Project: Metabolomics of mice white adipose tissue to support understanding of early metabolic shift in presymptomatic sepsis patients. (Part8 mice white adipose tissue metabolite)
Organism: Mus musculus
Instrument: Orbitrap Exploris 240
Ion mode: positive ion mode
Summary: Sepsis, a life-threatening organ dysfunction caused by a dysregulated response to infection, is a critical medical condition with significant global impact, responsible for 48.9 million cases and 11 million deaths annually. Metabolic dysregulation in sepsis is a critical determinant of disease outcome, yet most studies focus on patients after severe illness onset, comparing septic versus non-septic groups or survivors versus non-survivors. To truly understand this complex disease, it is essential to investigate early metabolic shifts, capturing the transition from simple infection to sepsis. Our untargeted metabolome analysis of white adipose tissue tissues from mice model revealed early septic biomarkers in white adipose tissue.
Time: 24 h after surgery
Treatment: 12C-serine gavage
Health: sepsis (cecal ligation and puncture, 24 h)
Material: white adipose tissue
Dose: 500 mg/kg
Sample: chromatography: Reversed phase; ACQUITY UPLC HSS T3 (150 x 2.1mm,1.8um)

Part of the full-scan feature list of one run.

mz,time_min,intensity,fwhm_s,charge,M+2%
438.379,12.42,2.7e5,8,-,-
439.378,12.42,2.5e5,25,1,-
256.300,12.42,7.4e4,15,-,-
637.468,12.42,7.0e4,6,-,-
313.310,12.42,7.0e4,28,-,-
306.300,12.42,6.8e4,9,-,-
237.221,12.42,6.3e4,5,-,-
93.070,12.42,5.6e4,6,-,-
479.371,12.43,3.4e5,34,1,-
289.274,12.43,3.1e5,8,-,-
332.289,12.43,8.7e4,9,-,-
369.240,12.43,7.4e4,7,-,-
150.112,12.43,7.0e4,13,-,-
340.358,12.43,6.2e4,7,-,-
447.282,12.43,5.7e4,9,-,-
114.055,12.43,5.6e4,5,-,-
454.767,12.44,6.8e4,9,-,-
241.180,12.44,6.6e4,9,-,-
684.296,12.44,5.5e4,5,-,-
394.353,12.45,2.3e5,8,-,-
554.428,12.45,2.2e5,7,1,-
314.277,12.45,8.1e4,7,-,-
380.301,12.45,7.8e4,12,-,-
684.203,12.45,6.0e4,22,-,-
184.145,12.45,5.2e4,8,-,-
427.303,12.46,2.1e5,6,-,-
350.327,12.46,1.7e5,9,-,-
377.326,12.46,1.2e5,7,-,-
387.310,12.46,9.2e4,5,-,-
333.300,12.48,2.4e5,12,-,-
241.143,12.48,5.7e4,6,-,-
670.233,12.48,5.4e4,4,-,-
587.868,12.49,7.9e4,14,-,-
503.887,12.49,6.5e4,7,-,-
152.969,12.49,6.4e4,21,-,-
168.102,12.49,6.2e4,20,-,-
348.275,12.50,2.3e5,7,-,-
207.174,12.50,6.3e4,7,-,-
495.345,12.50,6.1e4,18,-,-
244.227,12.51,5.4e4,3,-,-
135.080,12.51,5.4e4,8,-,-
113.096,12.52,8.0e4,54,-,-
700.427,12.52,5.6e4,4,-,-
211.094,12.52,5.3e4,7,-,-
249.206,12.53,7.9e4,65,-,-
268.227,12.53,7.9e4,26,-,-
148.097,12.53,6.4e4,21,-,-
320.920,12.53,6.1e4,7,-,-
87.083,12.54,2.7e5,5,-,-
510.400,12.54,1.9e5,8,-,-
297.082,12.54,7.4e4,3,-,-
361.222,12.54,6.2e4,18,-,-
470.812,12.54,5.4e4,5,-,-
206.988,12.54,5.3e4,3,-,-
135.117,12.55,8.6e4,50,-,-
343.296,12.55,7.6e4,7,-,-
233.175,12.55,6.2e4,31,-,-
513.416,12.55,5.4e4,5,-,-
158.118,12.55,5.4e4,11,-,-
175.036,12.55,5.0e4,5,-,-
253.179,12.56,9.0e4,22,-,-
467.301,12.56,6.6e4,18,-,-
230.890,12.56,6.4e4,23,-,-
73.969,12.56,6.0e4,11,-,-
267.268,12.56,5.7e4,5,-,-
135.102,12.57,7.1e4,29,-,-
700.261,12.57,6.5e4,7,-,-
67.054,12.57,6.5e4,14,-,-
440.267,12.57,5.6e4,7,-,-
152.107,12.57,5.6e4,4,-,-
528.767,12.58,8.0e4,91,-,-
546.488,12.58,7.5e4,28,-,-
106.086,12.58,6.7e4,28,-,-
365.303,12.58,6.6e4,13,-,-
133.960,12.58,6.3e4,17,-,-
376.820,12.58,5.2e4,7,-,-
760.579,12.60,7.3e4,12,-,-
193.159,12.60,6.3e4,10,-,-
88.022,12.60,5.6e4,3,-,-
200.164,12.61,9.2e4,28,-,-
445.288,12.61,8.6e4,7,-,-
481.890,12.61,6.0e4,16,-,-
184.133,12.61,6.0e4,14,-,-
144.102,12.61,5.6e4,3,-,-
716.552,12.62,1.5e5,11,1,-
804.489,12.62,6.9e4,10,-,-
315.253,12.62,6.8e4,21,-,-
288.290,12.62,5.7e4,18,-,-
551.345,12.62,5.4e4,7,-,-
277.201,12.62,5.4e4,7,-,-
326.147,12.63,7.2e4,15,-,-
477.301,12.63,6.8e4,6,-,-
177.956,12.64,7.0e4,32,-,-
511.328,12.64,6.8e4,14,-,-
177.112,12.64,6.4e4,5,-,-
336.311,12.64,5.0e4,6,-,-
87.077,12.65,2.4e5,19,-,-
431.777,12.65,6.1e4,3,-,-
218.211,12.65,5.3e4,9,-,-
422.348,12.65,5.2e4,7,-,-
608.385,12.65,5.2e4,9,-,-
579.361,12.66,7.8e4,41,-,-
557.348,12.67,1.1e5,28,-,-
518.812,12.67,7.4e4,16,-,-
279.232,12.67,5.9e4,22,-,-
601.876,12.67,5.9e4,7,-,-
716.437,12.67,5.7e4,10,-,-
672.526,12.68,2.3e5,11,1,-
319.284,12.68,7.2e4,11,-,-
237.221,12.68,5.5e4,3,-,-
267.231,12.68,5.2e4,5,-,-
202.144,12.68,5.0e4,9,-,-
614.484,12.69,5.4e4,5,-,-
220.935,12.69,5.3e4,5,-,-
157.083,12.71,6.8e4,5,-,-
601.374,12.71,6.2e4,14,-,-
267.268,12.71,6.1e4,12,-,-
700.261,12.71,6.0e4,6,-,-
313.177,12.71,5.9e4,9,-,-
193.159,12.72,6.5e4,4,-,-
148.097,12.72,6.2e4,34,-,-
144.102,12.72,5.1e4,14,-,-
628.499,12.73,3.5e5,11,1,-
272.258,12.73,8.1e4,30,-,-
70.073,12.73,6.6e4,19,-,-
114.055,12.73,6.1e4,18,-,-
181.987,12.73,6.0e4,34,-,-
469.296,12.74,7.6e4,26,-,-
114.066,12.74,5.8e4,12,-,-
448.350,12.74,5.8e4,17,-,-
187.096,12.74,5.7e4,17,-,-
595.372,12.75,5.7e4,5,-,-
257.267,12.75,5.5e4,7,-,-
244.227,12.76,8.4e4,14,-,-
246.178,12.76,7.8e4,17,-,-
415.211,12.76,7.7e4,70,-,-
522.597,12.76,6.5e4,6,-,-
467.301,12.76,5.8e4,11,-,-
760.463,12.76,5.5e4,9,-,-
249.206,12.77,8.3e4,85,-,-
691.350,12.77,6.1e4,16,-,-
343.296,12.77,5.3e4,9,-,-
215.164,12.77,5.2e4,3,-,-
584.473,12.78,3.9e5,12,1,-
199.126,12.78,7.6e4,65,-,-
121.954,12.78,6.4e4,3,-,-
535.335,12.79,8.0e4,9,-,-
197.117,12.79,7.0e4,57,-,-
143.107,12.79,6.8e4,51,-,-
309.241,12.79,5.3e4,4,-,-
285.221,12.80,1.3e5,7,-,-
470.812,12.80,6.3e4,22,-,-
185.154,12.80,6.2e4,10,-,-
719.703,12.80,5.6e4,16,-,-
540.447,12.81,3.9e5,13,1,-
153.127,12.81,6.5e4,14,-,-
211.094,12.81,5.7e4,9,-,-
225.185,12.83,8.7e4,11,-,-
365.303,12.83,7.4e4,9,-,-
192.008,12.83,6.6e4,18,-,-
88.022,12.83,6.4e4,6,-,-
88.087,12.83,5.9e4,11,-,-
716.436,12.83,5.5e4,4,-,-
133.960,12.83,5.2e4,12,-,-
125.032,12.84,7.5e4,60,-,-
206.988,12.84,7.0e4,14,-,-
557.850,12.84,6.5e4,6,-,-
127.075,12.85,7.3e4,71,-,-
253.946,12.85,6.6e4,9,-,-
67.054,12.85,6.4e4,16,-,-
366.373,12.85,5.7e4,9,-,-
522.753,12.85,5.3e4,9,-,-
495.224,12.86,7.2e4,17,-,-
196.126,12.86,6.9e4,14,-,-
207.159,12.86,6.9e4,34,-,-
207.138,12.86,5.9e4,5,-,-
551.346,12.86,5.6e4,11,-,-
494.173,12.87,7.5e4,3,-,-
152.969,12.88,7.7e4,11,-,-
89.964,12.88,6.8e4,39,-,-
447.282,12.88,6.5e4,8,-,-
230.890,12.88,6.3e4,17,-,-
625.588,12.88,6.2e4,9,-,-
150.113,12.88,6.1e4,20,-,-
496.421,12.89,3.8e5,13,1,-
445.120,12.89,8.7e4,5,-,-
369.384,12.89,6.7e4,24,-,-
304.941,12.89,6.0e4,8,-,-
434.852,12.89,5.7e4,7,-,-
564.359,12.90,9.1e4,125,-,-
716.553,12.90,7.0e4,5,-,-
469.329,12.90,6.1e4,7,-,-
330.009,12.90,5.7e4,4,-,-
313.177,12.90,5.6e4,9,-,-
225.111,12.90,5.2e4,6,-,-
265.253,12.91,7.4e4,5,-,-
172.170,12.91,6.4e4,16,-,-
595.371,12.91,6.4e4,9,-,-
104.071,12.91,5.7e4,7,-,-
309.227,12.91,5.2e4,8,-,-
304.261,12.94,2.9e5,6,-,-
452.395,12.94,2.8e5,14,1,-
477.301,12.94,1.1e5,16,-,-
230.183,12.94,8.0e4,56,-,-
149.972,12.94,4.9e4,5,-,-
672.525,12.96,1.1e5,7,-,-
481.890,12.96,7.2e4,11,-,-
365.303,12.96,7.0e4,20,-,-
225.185,12.96,5.9e4,4,-,-
744.452,12.96,5.7e4,3,-,-
489.314,12.96,5.2e4,5,-,-
297.242,12.96,5.1e4,3,-,-
503.799,12.97,7.7e4,9,-,-
601.374,12.97,7.7e4,9,-,-
446.802,12.97,7.4e4,33,-,-
448.349,12.97,6.7e4,5,-,-
158.962,12.97,5.7e4,9,-,-
408.368,12.98,1.5e5,15,-,-
472.780,12.98,8.6e4,239,-,-
719.703,12.98,8.0e4,39,-,-
315.253,12.98,7.2e4,15,-,-
684.203,12.98,6.7e4,9,-,-
218.211,12.98,6.2e4,12,-,-
185.154,12.98,6.1e4,5,-,-
609.881,12.98,6.0e4,18,-,-
700.427,12.98,5.8e4,11,-,-
209.138,12.98,5.6e4,3,-,-
278.246,12.98,5.5e4,11,-,-
221.154,12.98,5.1e4,5,-,-
97.101,12.99,7.6e4,71,-,-
624.236,12.99,7.6e4,18,-,-
319.284,12.99,7.2e4,32,-,-
326.147,12.99,7.0e4,4,-,-
467.301,12.99,6.8e4,10,-,-
555.354,12.99,6.5e4,7,-,-
653.407,13.00,7.6e4,11,-,-
513.417,13.00,6.7e4,7,-,-
379.262,13.01,1.3e5,6,-,-
257.247,13.01,1.1e5,24,-,-
532.710,13.01,1.1e5,15,-,-
535.335,13.01,9.0e4,13,-,-
121.954,13.01,6.9e4,14,-,-
522.597,13.01,6.6e4,44,-,-
193.159,13.01,5.8e4,9,-,-
239.237,13.02,3.0e5,7,-,-
683.544,13.02,3.0e5,5,1,-
393.278,13.02,9.7e4,5,-,-
357.280,13.02,9.7e4,5,-,-
373.311,13.02,8.8e4,4,-,-
184.133,13.02,7.3e4,43,-,-
629.503,13.02,7.1e4,5,-,-
127.112,13.02,7.1e4,67,-,-
85.101,13.02,6.9e4,15,-,-
573.357,13.02,6.4e4,6,-,-
343.296,13.02,6.3e4,24,-,-
279.232,13.02,6.3e4,4,-,-
180.102,13.02,6.0e4,9,-,-
362.326,13.03,3.4e5,6,1,-
374.307,13.03,2.4e5,7,-,-
88.022,13.03,8.4e4,21,-,-
512.416,13.03,8.2e4,84,-,-
229.143,13.03,8.0e4,17,-,-
187.133,13.03,7.6e4,101,-,-
129.048,13.03,7.0e4,6,-,-
285.206,13.03,6.9e4,12,-,-
300.290,13.03,6.8e4,36,-,-
192.008,13.03,6.7e4,9,-,-
471.796,13.03,6.5e4,34,-,-
388.323,13.04,1.3e5,5,-,-
557.348,13.04,8.7e4,28,-,-
397.272,13.04,7.0e4,9,-,-
380.337,13.04,6.1e4,25,-,-
366.373,13.04,5.8e4,7,-,-
551.345,13.06,7.3e4,10,-,-
73.969,13.06,6.5e4,4,-,-
148.973,13.06,6.4e4,10,-,-
70.073,13.06,5.9e4,7,-,-
141.001,13.06,5.7e4,13,-,-
215.164,13.06,5.5e4,9,-,-
439.203,13.07,9.0e4,5,-,-
495.224,13.07,7.7e4,10,-,-
804.489,13.07,7.2e4,24,-,-
585.477,13.07,7.0e4,3,-,-
200.165,13.07,6.2e4,15,-,-
270.279,13.08,1.4e5,9,-,-
199.126,13.08,7.3e4,5,-,-
106.086,13.09,6.7e4,32,-,-
152.969,13.09,6.0e4,5,-,-
142.086,13.09,6.0e4,11,-,-
733.557,13.09,5.0e4,5,-,-
98.079,13.10,9.2e4,49,-,-
489.315,13.10,7.4e4,9,-,-
67.054,13.10,6.6e4,20,-,-
522.753,13.10,5.6e4,6,-,-
114.066,13.10,5.1e4,9,-,-
540.447,13.11,2.2e5,7,1,-
716.553,13.11,9.6e4,7,-,-
528.767,13.11,7.0e4,9,-,-
153.127,13.11,6.4e4,25,-,-
114.055,13.11,6.2e4,9,-,-
191.143,13.11,6.0e4,5,-,-
336.326,13.11,6.0e4,8,-,-
429.369,13.12,8.0e4,7,-,-
225.185,13.12,7.6e4,5,-,-
313.310,13.12,7.3e4,26,-,-
152.107,13.12,5.3e4,11,-,-
543.841,13.13,1.0e5,15,-,-
673.529,13.13,8.0e4,3,-,-
549.507,13.13,7.4e4,24,-,-
246.178,13.13,6.9e4,34,-,-
347.125,13.13,6.7e4,14,-,-
454.767,13.14,6.2e4,7,-,-
230.890,13.17,6.1e4,6,-,-
672.525,13.18,1.5e5,11,-,-
244.227,13.18,7.5e4,38,-,-
497.424,13.18,7.4e4,7,-,-
135.102,13.18,6.4e4,13,-,-
279.232,13.19,7.7e4,33,-,-
127.075,13.19,7.3e4,9,-,-
187.096,13.20,5.6e4,25,-,-
142.123,13.20,5.3e4,5,-,-
269.174,13.20,5.0e4,9,-,-
272.258,13.21,7.7e4,44,-,-
670.233,13.21,6.8e4,12,-,-
154.123,13.21,6.5e4,28,-,-
218.211,13.21,6.4e4,5,-,-
470.812,13.21,6.2e4,15,-,-
320.920,13.21,6.1e4,7,-,-
216.086,13.21,5.5e4,7,-,-
158.962,13.21,5.2e4,8,-,-
246.243,13.21,5.2e4,5,-,-
237.148,13.21,5.0e4,3,-,-
732.553,13.22,1.2e5,59,-,-
361.222,13.22,6.5e4,7,-,-
144.102,13.22,6.0e4,7,-,-
628.499,13.23,1.9e5,10,1,-
303.289,13.23,7.2e4,7,-,-
184.144,13.23,6.8e4,18,-,-
143.070,13.23,6.3e4,6,-,-
239.200,13.23,5.2e4,4,-,-
241.180,13.23,4.9e4,7,-,-
253.143,13.24,7.3e4,13,-,-
209.138,13.24,6.2e4,6,-,-
84.044,13.25,7.8e4,103,-,-
376.820,13.25,6.2e4,6,-,-
422.311,13.25,5.9e4,17,-,-
584.473,13.26,2.4e5,11,1,-
408.368,13.26,1.1e5,7,-,-
233.175,13.26,6.8e4,22,-,-
700.521,13.26,6.1e4,3,-,-
70.073,13.26,5.7e4,6,-,-
215.164,13.26,5.6e4,6,-,-
288.290,13.28,5.7e4,5,-,-
573.358,13.28,5.5e4,3,-,-
96.044,13.28,5.1e4,11,-,-
85.101,13.29,8.4e4,88,-,-
237.221,13.29,6.7e4,24,-,-
514.789,13.29,5.9e4,9,-,-
148.097,13.29,5.9e4,4,-,-
143.107,13.29,5.8e4,3,-,-
157.084,13.29,5.0e4,5,-,-
253.946,13.30,7.0e4,10,-,-
285.206,13.30,6.5e4,14,-,-
328.012,13.30,5.6e4,4,-,-
129.048,13.31,7.6e4,21,-,-
469.329,13.31,7.4e4,19,-,-
207.159,13.31,5.5e4,5,-,-
541.450,13.32,1.0e5,9,-,-
477.301,13.32,8.7e4,9,-,-
331.889,13.32,7.3e4,105,-,-
133.959,13.32,6.6e4,9,-,-
309.241,13.32,6.5e4,16,-,-
267.268,13.32,5.7e4,7,-,-
143.070,13.33,6.9e4,13,-,-
760.463,13.33,6.1e4,17,-,-
656.494,13.34,9.0e4,11,-,-
543.842,13.34,8.2e4,8,-,-
313.310,13.34,5.8e4,4,-,-
608.386,13.34,5.4e4,8,-,-
308.279,13.34,5.2e4,4,-,-
540.447,13.35,2.8e5,10,-,-
503.799,13.35,7.6e4,43,-,-
469.295,13.35,6.9e4,26,-,-
804.489,13.35,6.7e4,13,-,-
287.269,13.36,7.2e4,30,-,-
467.301,13.36,6.8e4,14,-,-
320.920,13.36,6.0e4,3,-,-
352.306,13.36,5.5e4,6,-,-
172.170,13.38,7.4e4,21,-,-
471.795,13.38,6.6e4,12,-,-
196.126,13.38,6.3e4,9,-,-
347.126,13.38,6.3e4,9,-,-
304.941,13.38,6.3e4,15,-,-
716.437,13.38,6.0e4,8,-,-
202.144,13.38,5.6e4,5,-,-
229.143,13.38,5.3e4,10,-,-
496.421,13.40,2.7e5,10,1,-
431.777,13.40,7.1e4,49,-,-
315.253,13.40,6.6e4,17,-,-
448.350,13.40,6.1e4,9,-,-
